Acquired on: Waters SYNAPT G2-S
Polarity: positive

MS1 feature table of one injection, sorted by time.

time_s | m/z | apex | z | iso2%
832 | 254.102 | 4.6e2 | - | -
833 | 760.227 | 4.5e2 | - | -
835 | 171.149 | 1.8e3 | 1 | -
835 | 126.055 | 6.8e2 | - | -
835 | 761.219 | 5.0e2 | 1 | -
840 | 832.238 | 1.7e3 | 1 | 65
840 | 758.218 | 1.4e3 | 1 | -
840 | 100.076 | 1.1e3 | 1 | -
843 | 361.364 | 1.1e3 | - | -
844 | 514.533 | 1.6e3 | 1 | -
853 | 684.200 | 9.9e2 | - | -
853 | 156.066 | 4.4e2 | - | -
854 | 834.236 | 5.4e2 | - | -
870 | 685.210 | 4.2e2 | - | -
873 | 610.183 | 8.0e2 | - | -
876 | 550.626 | 1.2e3 | - | -
879 | 686.199 | 9.3e2 | - | -
880 | 551.629 | 6.2e2 | - | -
882 | 612.184 | 5.4e2 | - | -
886 | 611.181 | 5.8e2 | - | -
886 | 834.238 | 4.8e2 | - | -
891 | 687.197 | 4.4e2 | 1 | -
892 | 710.201 | 5.5e2 | - | -
897 | 832.232 | 4.7e2 | - | -
899 | 760.218 | 6.6e2 | - | -
900 | 610.184 | 1.1e3 | - | -
902 | 759.219 | 1.1e3 | - | -
903 | 362.368 | 5.1e2 | - | -
906 | 761.217 | 4.4e2 | - | -
911 | 684.200 | 1.7e3 | - | -
911 | 611.183 | 6.3e2 | - | -
915 | 610.182 | 1.1e3 | - | -
919 | 685.200 | 1.3e3 | - | -
919 | 832.239 | 7.0e2 | - | -
919 | 834.234 | 5.5e2 | - | -
921 | 208.169 | 6.0e2 | - | -
923 | 458.471 | 1.3e3 | - | -
923 | 339.372 | 4.1e2 | - | -
927 | 612.183 | 4.9e2 | - | -
931 | 486.501 | 8.2e2 | - | -
932 | 176.875 | 6.3e2 | - | -
937 | 208.169 | 5.9e2 | - | -
939 | 459.474 | 5.5e2 | 1 | -
939 | 515.532 | 4.2e2 | - | -
940 | 687.199 | 4.7e2 | - | -
941 | 515.536 | 6.3e2 | - | -
944 | 612.180 | 5.0e2 | 1 | -
944 | 710.209 | 4.5e2 | - | -
944 | 751.233 | 4.3e2 | - | -
947 | 611.187 | 6.0e2 | - | -
948 | 760.218 | 7.9e2 | - | -
950 | 182.190 | 4.1e2 | - | -
955 | 686.198 | 9.1e2 | - | -
958 | 832.237 | 5.5e2 | - | -
959 | 611.183 | 6.1e2 | - | -
960 | 176.875 | 7.7e2 | - | -
961 | 758.219 | 9.3e2 | - | -
967 | 515.535 | 5.8e2 | 1 | -
968 | 833.244 | 4.2e2 | - | -
971 | 612.187 | 4.4e2 | - | -
978 | 685.208 | 6.5e2 | - | -
978 | 710.211 | 4.5e2 | - | -
982 | 684.205 | 7.9e2 | - | -
983 | 612.181 | 4.3e2 | - | -
985 | 124.086 | 5.8e2 | - | -
995 | 751.231 | 5.4e2 | - | -
996 | 268.299 | 4.6e2 | - | -
1003 | 459.472 | 5.5e2 | - | -
1006 | 375.212 | 4.2e2 | - | -
1008 | 760.222 | 4.4e2 | - | -
1021 | 362.368 | 5.8e2 | - | -
1027 | 285.334 | 8.8e2 | - | -
1029 | 100.076 | 4.7e2 | - | -
1030 | 760.214 | 5.8e2 | - | -
1035 | 515.535 | 6.6e2 | - | -
1047 | 760.221 | 4.4e2 | - | -
1047 | 376.931 | 4.1e2 | - | -
1051 | 759.221 | 6.2e2 | - | -
1051 | 375.214 | 5.9e2 | - | -
1053 | 515.540 | 6.0e2 | - | -
1053 | 338.965 | 5.1e2 | - | -
1054 | 759.228 | 4.2e2 | - | -
1056 | 242.988 | 4.1e2 | - | -
1057 | 459.473 | 5.8e2 | - | -
1060 | 278.952 | 9.3e2 | - | -
1060 | 612.179 | 4.2e2 | - | -
1068 | 436.941 | 5.5e2 | - | -
1070 | 285.042 | 4.4e2 | - | -
1071 | 142.035 | 1.8e3 | - | -
1072 | 611.182 | 4.5e2 | - | -
1074 | 833.238 | 4.4e2 | - | -
1075 | 198.976 | 7.8e2 | - | -
1075 | 487.505 | 4.6e2 | - | -
1076 | 751.228 | 4.4e2 | - | -
1077 | 480.975 | 4.3e2 | - | -
1078 | 759.219 | 6.9e2 | - | -
1079 | 188.175 | 6.1e2 | - | -
1080 | 362.368 | 5.9e2 | - | -
1082 | 144.033 | 5.2e2 | - | -
1083 | 760.218 | 5.0e2 | - | -
1083 | 307.012 | 4.7e2 | - | -
1084 | 126.022 | 1.1e3 | - | -
1084 | 307.013 | 4.5e2 | - | -
1086 | 398.977 | 6.3e2 | - | -
1086 | 266.035 | 4.6e2 | - | -
1087 | 101.008 | 8.0e2 | - | -
1087 | 227.007 | 7.2e2 | - | -
1087 | 832.238 | 6.8e2 | 1 | -
1088 | 198.977 | 6.3e2 | - | -
1090 | 225.009 | 2.2e3 | - | -
1093 | 301.019 | 4.7e2 | - | -
1094 | 226.010 | 8.3e2 | - | -
1095 | 760.223 | 4.5e2 | - | -
1099 | 550.625 | 4.3e2 | 1 | -
1100 | 285.042 | 5.4e2 | - | -
1100 | 145.028 | 4.2e2 | - | -
1102 | 487.508 | 4.2e2 | - | -
1105 | 382.997 | 6.5e2 | - | -
1106 | 260.955 | 4.2e2 | - | -
1107 | 143.031 | 1.5e3 | - | -
1115 | 322.989 | 1.5e3 | - | -
1115 | 227.007 | 6.1e2 | - | -
1115 | 833.234 | 4.4e2 | 1 | -
1117 | 420.968 | 6.5e2 | - | -
1117 | 180.978 | 4.7e2 | - | -
1118 | 125.026 | 1.5e3 | - | -
1118 | 144.032 | 6.2e2 | - | -
1118 | 404.992 | 5.4e2 | - | -
1118 | 323.991 | 5.0e2 | - | -
1120 | 262.981 | 7.2e2 | - | -
1120 | 104.992 | 5.9e2 | - | -
1121 | 751.230 | 4.5e2 | - | -
1122 | 480.977 | 5.2e2 | - | -
1123 | 124.087 | 4.4e2 | - | -
1125 | 102.968 | 6.4e2 | - | -
1126 | 487.506 | 4.4e2 | - | -
1127 | 398.975 | 1.3e3 | - | -
1128 | 214.954 | 8.3e2 | - | -
1128 | 171.149 | 6.0e2 | - | -
1132 | 686.197 | 5.2e2 | - | -
1135 | 832.232 | 5.5e2 | - | -
1138 | 759.225 | 4.7e2 | - | -
1141 | 301.017 | 4.7e2 | - | -
1142 | 159.008 | 1.3e3 | - | -
1148 | 262.980 | 6.3e2 | - | -
1148 | 144.032 | 4.4e2 | - | -
1149 | 610.187 | 4.7e2 | - | -
1152 | 686.193 | 4.7e2 | - | -
1153 | 338.967 | 2.1e3 | - | -
1155 | 372.944 | 4.1e2 | - | -
1156 | 832.240 | 5.8e2 | - | -
1156 | 833.241 | 5.0e2 | - | -
1156 | 143.035 | 4.4e2 | - | -
1157 | 198.977 | 5.0e2 | - | -
1158 | 414.953 | 1.8e3 | 1 | 6
1159 | 158.013 | 9.5e2 | - | -
1160 | 486.509 | 4.2e2 | - | -
1161 | 751.231 | 5.5e2 | 1 | -
1161 | 832.249 | 4.1e2 | - | -
1163 | 102.968 | 5.9e2 | - | -
1168 | 760.216 | 6.4e2 | 1 | -
1177 | 301.020 | 4.4e2 | 1 | -
1179 | 214.954 | 1.0e3 | - | -
1180 | 486.502 | 9.8e2 | - | -
1180 | 496.955 | 7.0e2 | 1 | -
1180 | 171.149 | 5.7e2 | - | -
1181 | 362.369 | 6.3e2 | - | -
1182 | 436.943 | 5.2e2 | - | -
1186 | 260.957 | 6.5e2 | - | -
1187 | 751.231 | 6.1e2 | 1 | -
1189 | 257.968 | 1.0e3 | - | -
1189 | 515.537 | 6.5e2 | - | -
1189 | 101.008 | 4.7e2 | - | -
1190 | 833.239 | 4.7e2 | - | -
1191 | 133.063 | 4.3e2 | - | -
1193 | 102.968 | 6.1e2 | - | -
1206 | 257.964 | 4.3e2 | - | -
1209 | 515.539 | 4.8e2 | - | -
1213 | 686.200 | 6.5e2 | - | -
1214 | 111.092 | 4.4e2 | - | -
1215 | 486.506 | 5.6e2 | - | -
1217 | 833.242 | 6.3e2 | - | -
1221 | 834.237 | 5.1e2 | - | -
1222 | 116.987 | 4.2e2 | - | -
1228 | 751.229 | 4.9e2 | - | -
1230 | 610.182 | 6.0e2 | 1 | -
1237 | 686.205 | 4.7e2 | - | -
1248 | 832.244 | 4.2e2 | - | -
1254 | 515.537 | 6.5e2 | - | -
1255 | 610.178 | 4.5e2 | - | -
1255 | 354.285 | 4.4e2 | - | -
1257 | 760.217 | 6.1e2 | - | -
1259 | 686.199 | 5.9e2 | 1 | -
1261 | 124.087 | 5.2e2 | - | -
1261 | 758.230 | 4.6e2 | - | -
1263 | 759.227 | 6.2e2 | - | -
1264 | 241.989 | 5.8e2 | - | -
1268 | 684.201 | 1.1e3 | - | -
1273 | 832.229 | 4.9e2 | - | -
1276 | 102.968 | 4.2e2 | - | -
